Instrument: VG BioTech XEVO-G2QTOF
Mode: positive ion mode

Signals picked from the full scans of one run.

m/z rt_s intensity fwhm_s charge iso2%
223.986 533 2.6e2 2 - -
89.508 533 1.3e2 2 - -
186.977 533 2.8e2 2 - -
171.148 533 1.6e2 2 - -
143.958 534 1.6e2 1 - -
153.132 534 1.4e2 2 - -
158.962 534 3.3e2 3 - -
186.956 534 1.5e2 1 - -
188.958 534 2.6e2 1 - -
141.982 535 3.1e2 4 - -
156.990 535 2.9e2 2 - -
153.126 535 1.6e2 2 - -
128.949 535 1.4e2 3 - -
251.203 535 1.2e2 1 - -
163.041 535 3.0e2 3 - -
91.504 535 2.7e2 2 - -
147.930 535 1.9e2 10 - -
176.094 535 1.5e2 1 - -
114.015 535 1.2e2 3 - -
279.223 535 2.4e2 2 - -
256.914 535 2.0e2 2 - -
223.986 536 2.7e2 4 - -
279.231 536 3.2e2 2 - -
158.988 537 1.7e2 1 - -
190.949 537 1.2e2 2 - -
284.909 537 1.4e2 4 - -
353.210 537 1.2e2 2 - -
190.958 537 1.7e2 5 - -
225.185 537 1.3e2 3 - -
188.961 538 2.4e2 2 - -
112.521 538 2.4e2 2 - -
281.249 538 2.3e2 4 - -
297.243 538 2.1e2 2 - -
132.533 538 1.3e2 3 - -
182.958 538 1.2e2 2 - -
279.235 538 2.9e2 7 - -
174.956 538 1.3e2 4 - -
171.147 539 2.0e2 1 - -
295.228 539 1.2e2 4 - -
112.517 539 4.0e2 1 - -
114.015 539 1.4e2 3 - -
137.961 539 1.8e2 4 - -
186.980 541 3.9e2 10 - -
163.038 541 3.8e2 3 - -
158.960 541 2.8e2 5 - -
99.513 541 1.7e2 3 - -
153.129 541 1.6e2 5 - -
241.216 541 1.4e2 6 - -
156.991 541 2.4e2 4 - -
143.959 541 1.6e2 4 - -
131.534 541 2.2e2 5 - -
148.059 541 1.5e2 3 - -
165.981 541 1.3e2 2 - -
176.087 541 1.3e2 3 - -
109.521 541 1.2e2 2 - -
147.933 542 2.0e2 1 - -
281.245 542 1.9e2 4 - -
149.930 542 2.1e2 2 - -
223.991 542 1.9e2 2 - -
284.910 543 1.8e2 3 - -
160.093 543 1.4e2 2 - -
190.954 543 1.2e2 6 - -
121.067 543 1.3e2 1 - -
141.982 543 3.3e2 1 - -
142.989 544 1.2e2 2 - -
188.958 544 2.7e2 2 - -
171.148 544 2.0e2 1 - -
281.251 544 3.4e2 1 - -
140.989 544 2.4e2 1 - -
255.232 545 1.4e2 2 - -
182.986 545 1.4e2 2 - -
227.205 545 1.6e2 2 - -
285.331 545 2.2e2 2 - -
195.988 546 1.5e2 5 - -
279.230 546 3.1e2 4 - -
151.034 546 1.2e2 2 - -
102.033 546 1.2e2 3 - -
112.515 547 2.2e2 1 - -
143.955 547 1.5e2 1 - -
158.003 547 1.3e2 4 - -
297.245 547 2.1e2 2 - -
190.952 547 1.8e2 6 - -
130.049 547 1.8e2 1 - -
284.909 547 1.5e2 1 - -
195.994 547 1.5e2 2 - -
225.182 547 1.4e2 3 - -
156.993 547 1.3e2 2 - -
91.504 547 2.5e2 7 - -
285.333 547 1.7e2 4 - -
176.089 547 1.5e2 2 - -
186.980 547 3.6e2 2 1 -
153.129 547 1.9e2 4 - -
115.962 547 1.3e2 2 - -
132.533 548 1.4e2 1 - -
147.926 548 1.4e2 4 - -
182.961 548 2.6e2 3 - -
213.183 548 1.6e2 2 - -
223.990 548 2.4e2 4 - -
160.983 548 1.6e2 5 - -
131.534 549 2.2e2 5 - -
85.075 549 1.4e2 6 - -
154.965 549 1.2e2 3 - -
284.324 549 1.5e2 5 - -
478.289 549 1.4e2 3 - -
143.960 549 1.3e2 4 - -
281.245 549 2.4e2 4 - -
147.930 549 2.4e2 4 - -
284.910 549 1.8e2 1 - -
297.247 549 1.9e2 4 - -
188.960 550 2.3e2 3 - -
149.930 550 2.1e2 5 - -
251.189 551 2.0e2 3 - -
255.226 551 1.9e2 3 - -
241.216 551 1.4e2 4 - -
149.024 552 1.8e2 3 - -
143.956 552 1.3e2 3 - -
315.194 552 1.2e2 1 - -
110.020 552 3.0e2 5 - -
200.197 553 1.7e2 1 - -
106.089 553 1.2e2 1 - -
101.069 553 1.7e2 1 - -
176.092 553 1.6e2 3 - -
158.962 553 3.3e2 5 - -
182.962 554 1.7e2 3 - -
195.989 554 1.5e2 3 - -
227.202 554 1.3e2 5 - -
188.956 554 2.7e2 6 - -
281.248 554 1.5e2 3 - -
280.237 554 1.2e2 1 - -
284.331 554 1.3e2 2 - -
223.985 555 1.9e2 2 - -
156.989 555 2.1e2 11 - -
284.907 555 1.5e2 2 - -
130.048 555 1.4e2 6 - -
186.979 555 3.3e2 2 - -
279.231 555 3.0e2 4 - -
141.979 555 2.5e2 2 - -
110.022 555 1.4e2 3 - -
163.041 556 2.7e2 3 - -
284.914 556 1.9e2 2 - -
158.964 556 1.7e2 3 - -
149.931 556 1.8e2 4 - -
190.955 557 2.9e2 2 - -
160.096 557 1.3e2 2 - -
163.037 557 3.0e2 1 - -
141.983 557 3.4e2 10 - -
91.502 557 2.2e2 5 - -
165.983 557 1.6e2 4 - -
110.019 557 3.0e2 3 - -
186.957 557 1.5e2 1 - -
297.238 558 1.7e2 2 - -
241.214 558 1.6e2 2 - -
188.961 558 1.6e2 1 - -
109.522 558 1.4e2 11 - -
156.993 558 1.7e2 1 - -
227.199 558 1.2e2 2 - -
163.041 559 2.0e2 1 - -
223.993 559 1.3e2 4 - -
190.959 559 2.7e2 6 - -
327.072 559 1.3e2 1 - -
223.985 560 2.2e2 2 - -
113.016 560 3.6e2 9 - -
151.036 560 1.4e2 4 - -
85.075 560 1.4e2 3 - -
281.248 560 2.8e2 4 - -
195.990 560 1.9e2 3 - -
160.095 560 1.4e2 4 - -
279.233 560 2.2e2 5 - -
149.928 560 1.7e2 5 - -
251.141 562 1.4e2 6 - -
335.193 562 1.6e2 3 - -
283.225 562 1.2e2 4 - -
147.930 562 3.1e2 3 - -
195.994 562 1.6e2 3 - -
223.983 562 1.6e2 2 - -
130.049 562 1.4e2 5 - -
223.990 562 2.5e2 3 - -
188.956 562 2.2e2 3 - -
143.960 562 1.3e2 8 - -
160.980 562 1.3e2 2 - -
153.130 563 1.6e2 4 - -
148.059 563 2.0e2 4 - -
165.982 563 1.6e2 5 - -
142.990 563 1.4e2 3 - -
91.503 564 3.4e2 1 - -
156.989 564 2.8e2 1 - -
101.072 564 1.9e2 7 - -
99.512 564 1.6e2 4 - -
223.988 564 2.7e2 2 - -
297.247 565 2.2e2 2 - -
190.957 565 2.7e2 2 - -
171.144 565 1.8e2 1 - -
223.984 566 2.2e2 1 - -
243.886 566 1.4e2 1 - -
285.913 566 1.3e2 1 - -
140.995 566 3.1e2 3 - -
113.017 566 3.4e2 10 - -
143.959 566 1.2e2 2 - -
158.964 567 2.3e2 2 - -
153.133 567 1.3e2 1 - -
